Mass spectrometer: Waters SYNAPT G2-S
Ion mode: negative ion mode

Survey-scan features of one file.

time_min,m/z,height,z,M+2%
13.73,854.826,5.2e2,1,-
13.73,922.810,4.9e2,-,-
13.73,818.804,4.6e2,-,-
13.73,666.836,4.5e2,-,-
13.73,886.804,4.3e2,-,-
13.73,861.346,4.2e2,-,-
13.73,782.828,4.0e2,-,-
13.73,494.910,3.7e2,-,-
13.75,468.895,2.9e3,-,-
13.75,514.892,2.4e3,-,-
13.75,446.905,1.9e3,-,-
13.75,400.908,1.8e3,-,-
13.75,332.921,1.2e3,-,-
13.75,824.804,1.1e3,-,-
13.75,688.831,1.0e3,-,-
13.75,756.817,8.1e2,-,-
13.75,426.922,7.2e2,-,-
13.75,892.794,7.1e2,-,-
13.75,918.799,6.9e2,-,-
13.75,190.928,6.8e2,-,-
13.75,850.813,6.7e2,-,-
13.75,606.871,6.4e2,-,-
13.75,938.789,5.4e2,-,-
13.77,620.845,9.1e2,-,-
13.77,598.852,7.3e2,-,-
13.77,530.867,6.3e2,-,-
13.77,734.827,4.8e2,-,-
13.77,602.826,4.1e2,-,-
13.79,378.918,3.7e3,1,-
13.81,654.843,5.1e2,-,-
13.81,298.942,4.4e2,-,-
13.82,310.930,2.7e3,1,-
13.82,450.881,8.4e2,-,-
13.82,586.857,7.0e2,-,-
13.82,330.879,5.6e2,-,-
13.84,268.868,7.6e2,-,-
13.86,518.868,8.4e2,-,-
13.86,398.866,5.6e2,-,-
13.87,224.938,9.7e2,-,-
13.87,167.918,3.8e2,-,-
13.89,382.895,5.9e2,-,-
13.89,576.862,4.9e2,-,-
13.89,99.926,3.8e2,-,-
13.91,360.912,6.3e2,-,-
13.91,164.928,5.5e2,-,-
13.91,200.881,5.4e2,-,-
13.94,534.841,5.3e2,-,-
13.94,580.840,4.1e2,-,-
13.94,404.841,3.8e2,-,-
13.95,400.867,6.5e2,-,-
13.95,398.887,5.3e2,-,-
13.95,218.981,5.1e2,-,-
13.95,152.916,4.5e2,-,-
13.95,466.852,3.8e2,-,-
13.97,468.853,4.7e2,-,-
13.99,328.903,1.5e3,-,-
13.99,396.890,1.1e3,-,-
13.99,332.879,8.9e2,-,-
13.99,196.906,7.8e2,-,-
13.99,512.852,6.4e2,-,-
13.99,330.898,6.1e2,-,-
13.99,286.874,5.8e2,-,-
13.99,530.823,5.8e2,-,-
13.99,262.911,4.3e2,-,-
13.99,334.875,3.9e2,-,-
14.01,260.916,1.1e3,-,-
14.01,460.858,6.0e2,-,-
14.01,195.912,4.6e2,-,-
14.01,594.833,4.4e2,-,-
14.01,484.819,4.1e2,-,-
14.01,292.888,3.8e2,-,-
14.02,192.929,2.9e3,-,-
14.02,540.799,2.0e3,-,-
14.02,326.863,1.5e3,1,58
14.02,234.887,1.2e3,-,-
14.02,606.790,1.2e3,-,-
14.02,146.924,1.1e3,-,-
14.02,254.858,8.5e2,-,-
14.02,145.942,8.0e2,-,-
14.02,478.828,6.8e2,-,-
14.02,522.828,6.7e2,-,-
14.02,454.838,6.7e2,-,-
14.02,114.989,6.0e2,-,-
14.02,148.939,5.7e2,-,-
14.02,310.885,4.9e2,-,-
14.02,422.812,4.7e2,-,-
14.02,674.779,4.6e2,-,-
14.02,145.931,4.5e2,-,-
14.02,528.844,4.1e2,-,-
14.02,160.976,4.0e2,-,-
14.02,198.901,3.9e2,-,-
14.02,150.937,3.8e2,-,-
14.04,340.859,3.8e3,-,-
14.04,342.855,3.4e3,-,-
14.04,344.836,3.0e3,-,-
14.04,346.832,2.7e3,-,-
14.04,252.861,2.4e3,-,-
14.04,232.891,2.4e3,-,-
14.04,276.881,2.2e3,-,-
14.04,312.863,2.1e3,-,-
